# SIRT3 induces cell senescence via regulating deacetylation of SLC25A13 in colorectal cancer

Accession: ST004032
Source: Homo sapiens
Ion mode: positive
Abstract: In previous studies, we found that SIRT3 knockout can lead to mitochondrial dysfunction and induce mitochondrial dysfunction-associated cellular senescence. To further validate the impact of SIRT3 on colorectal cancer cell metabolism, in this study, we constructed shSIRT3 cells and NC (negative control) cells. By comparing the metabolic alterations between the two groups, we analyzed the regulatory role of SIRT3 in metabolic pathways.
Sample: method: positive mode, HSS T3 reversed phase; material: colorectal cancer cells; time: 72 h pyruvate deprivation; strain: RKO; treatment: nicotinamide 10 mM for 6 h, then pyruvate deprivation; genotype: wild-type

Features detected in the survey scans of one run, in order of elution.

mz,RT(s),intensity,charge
115.0751,11,6.1e5,-
115.0751,24,5.4e5,-
115.0751,39,5.4e5,-
115.0751,45,5.6e5,-
118.9424,61,2.0e6,-
136.9527,61,1.7e6,-
192.9786,61,3.9e5,-
164.9474,61,3.7e5,-
227.9434,63,5.0e5,-
184.9689,63,4.7e5,-
231.0340,63,4.5e5,-
189.0236,63,4.3e5,-
160.0449,63,3.8e5,-
161.0288,64,5.9e6,1
87.9937,64,4.7e6,1
147.0496,64,4.1e6,1
82.0141,64,3.7e6,1
82.5374,64,3.0e6,-
156.0135,64,2.6e6,1
175.0444,64,2.1e6,1
114.9875,64,1.6e6,-
163.0444,64,1.5e6,-
127.0237,64,1.4e6,-
118.0347,64,1.3e6,-
165.0601,64,1.3e6,-
241.9984,64,1.2e6,-
152.0354,64,1.2e6,-
235.9727,64,1.0e6,-
177.0237,64,8.9e5,-
221.9298,64,8.9e5,-
249.9245,64,7.4e5,-
201.0964,64,7.2e5,-
198.0603,64,5.3e5,-
159.0132,64,5.1e5,-
204.9277,64,4.7e5,-
83.5362,64,4.6e5,-
234.1802,64,4.5e5,-
243.9960,64,4.4e5,-
185.0651,64,4.4e5,-
187.0809,64,4.3e5,-
172.0630,64,4.2e5,-
208.9539,64,3.8e5,-
89.1076,65,6.0e6,1
81.0702,65,5.9e6,-
151.0082,65,5.7e6,1
218.9827,65,5.5e6,1
111.0094,65,2.7e6,-
170.0655,65,2.4e6,-
174.0241,65,1.8e6,-
159.0496,65,1.7e6,1
168.0499,65,1.6e6,-
117.0394,65,1.3e6,-
147.0245,65,1.1e6,-
169.0452,65,9.4e5,-
142.0344,65,7.8e5,-
193.0550,65,7.3e5,-
162.0295,65,7.1e5,-
188.0760,65,6.7e5,-
77.0088,65,6.4e5,-
119.0187,65,4.8e5,-
244.9457,65,4.5e5,-
135.0497,65,3.8e5,-
170.0292,65,3.6e5,-
261.0294,65,3.6e5,-
203.0755,65,3.6e5,-
165.0421,65,3.5e5,-
112.1120,66,2.7e6,-
286.9570,66,4.8e5,-
129.1382,67,5.0e6,1
154.9795,67,1.6e6,-
268.9593,67,1.6e6,-
318.9358,67,1.5e6,-
129.0542,67,8.6e5,-
270.9560,67,4.2e5,-
168.0761,68,2.9e6,-
386.9228,68,1.0e6,-
590.8839,68,7.8e5,-
726.8575,68,6.1e5,-
136.9690,68,5.4e5,-
107.9668,68,4.7e5,-
225.9136,68,4.4e5,-
612.8784,68,3.2e6,1
680.8654,68,2.9e6,1
748.8524,68,2.5e6,1
203.2222,68,2.4e6,1
963.8113,68,7.3e5,-
243.9405,68,6.0e5,-
212.0396,68,5.9e5,-
190.0579,68,5.7e5,-
187.0570,68,4.4e5,-
288.9169,68,3.6e5,-
476.9047,69,4.5e6,1
544.8916,69,3.8e6,1
816.8397,69,2.0e6,1
226.9415,69,1.9e6,-
884.8269,69,1.8e6,1
725.8563,69,1.4e6,2
623.8761,69,1.3e6,2
952.8142,69,9.1e5,-
861.8304,69,8.7e5,1
290.0846,69,5.9e5,-
1020.8011,69,5.8e5,-
658.3706,69,5.5e5,2
699.8493,69,5.4e5,-
424.8912,69,5.3e5,-
631.8629,69,4.8e5,-
692.3640,69,4.6e5,2
760.3515,69,4.4e5,-
293.2072,69,4.1e5,-
348.0138,69,3.7e5,-
192.0623,69,3.4e5,-
1008.8020,70,2.3e6,-
657.8694,70,1.7e6,1
812.8273,70,1.6e6,-
691.8625,70,1.5e6,1
217.0462,70,1.2e6,-
589.8822,70,1.2e6,-
567.3876,70,1.2e6,-
793.8430,70,1.1e6,1
759.8495,70,1.0e6,-
827.8369,70,1.0e6,-
598.9985,70,9.7e5,-
997.8044,70,9.7e5,1
929.8181,70,8.9e5,-
124.0730,70,8.7e5,-
907.3228,70,8.5e5,-
1009.3040,70,7.9e5,-
895.8244,70,7.5e5,-
802.9593,70,6.2e5,-
1043.2970,70,6.1e5,-
650.9285,70,5.9e5,-
733.8425,70,5.4e5,-
141.0152,70,4.8e5,-
616.9354,70,4.4e5,-
752.9092,70,4.2e5,-
120.9870,70,3.9e5,-
167.0672,70,3.8e5,-
157.0466,70,3.6e5,-
974.8088,71,5.6e6,-
736.8536,71,5.4e6,-
113.0572,71,4.3e6,-
804.8406,71,4.3e6,-
514.8729,71,4.0e6,-
872.8275,71,3.6e6,-
174.9373,71,3.6e6,-
532.8927,71,3.5e6,-
676.8533,71,3.4e6,-
608.8664,71,3.2e6,-
309.2021,71,3.2e6,1
327.0500,71,3.0e6,-
574.8728,71,2.8e6,-
185.0413,71,2.7e6,-
940.8146,71,2.6e6,-
1042.7957,71,2.6e6,-
106.9504,71,2.5e6,-
778.8338,71,2.4e6,1
718.8338,71,2.3e6,-
635.3748,71,2.3e6,2
83.0219,71,2.2e6,-
135.0024,71,2.0e6,-
601.3812,71,1.9e6,2
854.8077,71,1.8e6,-
703.3616,71,1.8e6,-
152.0312,71,1.7e6,-
669.3678,71,1.7e6,2
846.8213,71,1.5e6,-
880.8141,71,1.4e6,-
259.0629,71,1.4e6,-
166.0468,71,1.4e6,-
540.8794,71,1.3e6,-
106.0263,71,1.2e6,-
805.3425,71,1.2e6,-
771.3486,71,1.2e6,-
982.7958,71,1.1e6,-
136.0476,71,1.1e6,-
941.3166,71,1.1e6,-
78.0950,71,1.1e6,-
167.0308,71,1.1e6,-
301.1396,71,1.1e6,-
839.3364,71,9.7e5,-
914.8079,71,9.4e5,-
395.0373,71,9.1e5,-
155.0308,71,8.9e5,-
643.3620,71,8.2e5,2
168.1464,71,8.1e5,-
677.3562,71,7.7e5,-
85.6491,71,7.3e5,-
533.3943,71,7.2e5,-
609.3700,71,7.0e5,-
666.9858,71,6.7e5,-
140.0312,71,6.5e5,-
160.9676,71,6.3e5,-
93.2031,71,6.3e5,-
711.8477,71,6.1e5,-
137.0932,71,5.6e5,-
908.8254,71,5.4e5,-
182.0782,71,5.2e5,-
181.0463,71,5.2e5,-
173.0777,71,4.7e5,-
147.0023,71,4.7e5,-
171.0257,71,4.7e5,-
915.3113,71,4.6e5,-
211.0932,71,4.4e5,-
767.8370,71,4.3e5,-
183.0622,71,4.2e5,-
132.9868,71,4.1e5,-
413.2642,71,3.9e5,-
93.2015,71,3.9e5,-
379.9147,71,3.6e5,-
258.8982,72,1.1e6,-
195.0985,72,6.7e5,-
209.0776,72,5.7e5,-
226.0676,72,5.3e5,-
277.2125,72,5.0e5,-
185.1143,72,4.4e5,-
197.0777,72,4.3e5,-
181.0828,72,4.3e5,-
82.0266,72,4.0e5,-
313.0346,72,4.0e5,-
167.1037,72,3.9e5,-
169.0941,73,5.5e6,-
304.9995,73,4.9e6,-
210.9346,73,4.6e6,-
186.9112,73,3.8e6,-
177.0602,73,1.8e6,-
122.9242,73,1.0e6,-
217.1038,73,4.9e5,-
185.9896,74,5.2e6,-
284.9088,74,3.2e6,-
96.8411,74,7.8e5,-
282.8430,75,3.6e6,-
408.7883,75,1.7e6,-
406.7913,75,1.6e6,-
532.7369,75,6.5e5,-
284.8400,75,6.0e5,-
340.8014,75,3.2e6,-
338.8043,75,3.0e6,-
454.7208,75,1.5e6,-
296.8198,75,1.4e6,-
464.7498,75,1.4e6,-
342.7983,75,9.4e5,-
298.8168,75,8.9e5,-
356.7751,75,7.6e5,-
534.7339,75,7.6e5,-
472.6919,75,6.3e5,-
334.8353,76,6.0e6,-
332.8383,76,6.0e6,-
440.7234,76,5.5e6,-
390.7967,76,5.3e6,-
384.7620,76,5.3e6,-
222.8669,76,5.1e6,-
450.7522,76,5.0e6,-
98.9188,76,5.0e6,-
268.8453,76,4.8e6,-
380.7679,76,4.8e6,-
326.8037,76,4.7e6,-
276.8771,76,4.6e6,-
232.8956,76,4.6e6,-
442.7205,76,4.5e6,-
280.8252,76,3.6e6,-
282.8222,76,3.5e6,-
342.8672,76,3.4e6,-
224.8639,76,3.2e6,-
508.7109,76,3.2e6,-
452.7492,76,3.2e6,-
150.9318,76,3.2e6,-
394.7907,76,3.2e6,-
438.7264,76,3.1e6,-
448.7551,76,3.0e6,-
568.6658,76,2.9e6,-
270.7964,76,2.8e6,-
498.6818,76,2.8e6,-
500.6789,76,2.8e6,-
340.7806,76,2.7e6,-
112.8956,76,2.7e6,-
566.6689,76,2.4e6,-
338.7836,76,2.3e6,-
398.7595,76,2.3e6,-
398.7394,76,2.3e6,-
200.8583,76,2.3e6,-
510.7079,76,2.3e6,-
444.7174,76,2.1e6,-
330.7517,76,2.1e6,-
210.8871,76,2.0e6,-
142.9000,76,2.0e6,-
274.7906,76,2.0e6,-
396.7625,76,1.9e6,-
558.6373,76,1.7e6,-
556.6400,76,1.7e6,-
400.7361,76,1.7e6,-
456.6973,76,1.7e6,-
350.8093,76,1.7e6,-
154.8797,76,1.7e6,-
234.8928,76,1.6e6,-
260.8136,76,1.6e6,-
396.7421,76,1.5e6,-
386.7590,76,1.5e6,-
458.6941,76,1.5e6,-
502.6759,76,1.5e6,-
212.8381,76,1.5e6,-
406.7707,76,1.4e6,-
214.8351,76,1.4e6,-
458.7150,76,1.4e6,-
342.7777,76,1.4e6,-
156.8768,76,1.4e6,-
496.6850,76,1.3e6,-
570.6628,76,1.3e6,-
332.7488,76,1.3e6,-
616.5952,76,1.2e6,-
284.8194,76,1.1e6,-
328.7547,76,1.1e6,-
560.6338,76,1.1e6,-
514.6558,76,1.1e6,-
218.1853,76,9.1e5,-
614.5981,76,9.1e5,-
574.6103,76,8.5e5,-
574.6315,76,7.9e5,-
554.6432,76,7.4e5,-
354.7781,76,7.3e5,-
226.8612,76,6.7e5,-
360.8382,76,5.1e5,-
314.7778,77,6.0e6,-
228.0362,77,5.4e6,-
219.0819,77,4.8e6,-
316.7749,77,4.3e6,-
430.6947,77,4.0e6,-
189.1590,77,4.0e6,-
120.0030,77,4.0e6,-
312.7808,77,3.9e6,-
372.7363,77,3.8e6,-
207.9714,77,3.8e6,-
272.7934,77,3.6e6,-
432.6917,77,3.5e6,-
374.7333,77,3.5e6,-
200.0398,77,3.3e6,-
274.0414,77,3.0e6,-
222.0282,77,2.9e6,-
370.7392,77,2.3e6,-
456.7179,77,2.2e6,-
488.6531,77,1.8e6,-
428.6977,77,1.8e6,-
171.1485,77,1.7e6,-
265.9296,77,1.6e6,-
492.6471,77,1.5e6,-
376.7303,77,1.4e6,-
323.8879,77,1.3e6,-
446.6685,77,1.3e6,-
448.6656,77,1.3e6,-
318.7720,77,1.3e6,-
514.6763,77,1.3e6,-
325.8851,77,1.3e6,-
388.7100,77,1.2e6,-
548.6082,77,1.2e6,-
390.7072,77,1.1e6,-
318.8195,77,1.1e6,-
202.0370,77,1.1e6,-
454.7005,77,1.0e6,-
275.9584,77,9.6e5,-
383.8433,77,9.5e5,-
98.0213,77,9.4e5,-
293.8776,77,9.1e5,-
376.7778,77,8.7e5,-
414.7336,77,8.2e5,-
267.9266,77,5.8e5,-
441.8016,77,5.3e5,-
530.6502,77,4.5e5,-
155.0421,78,5.9e6,-
169.0576,78,5.9e6,-
128.0314,78,5.2e6,-
260.0258,78,4.8e6,-
168.0760,78,4.6e6,-
169.9851,78,4.3e6,-
264.0126,78,4.1e6,-
148.0033,78,3.4e6,-
177.0239,78,3.3e6,-
285.9944,78,3.0e6,-
434.6887,78,2.5e6,-
490.6498,78,2.1e6,-
178.0079,78,1.8e6,-
266.0097,78,1.3e6,-
546.6111,78,1.1e6,-
348.0777,78,1.1e6,-
154.0468,78,9.8e5,-
386.7129,78,8.4e5,-
504.6269,78,8.3e5,-
434.7362,78,8.2e5,-
604.5690,78,8.2e5,-
104.1014,78,7.3e5,-
506.6240,78,7.2e5,-
333.9165,78,5.3e5,-
432.7387,78,4.5e5,-
104.1106,79,5.1e6,-
337.9035,79,4.5e6,-
158.0208,79,4.3e6,-
76.0397,79,4.1e6,-
132.0651,79,4.1e6,-
289.9740,79,3.7e6,-
104.1099,79,3.2e6,-
134.0443,79,3.1e6,-
191.0394,79,2.3e6,-
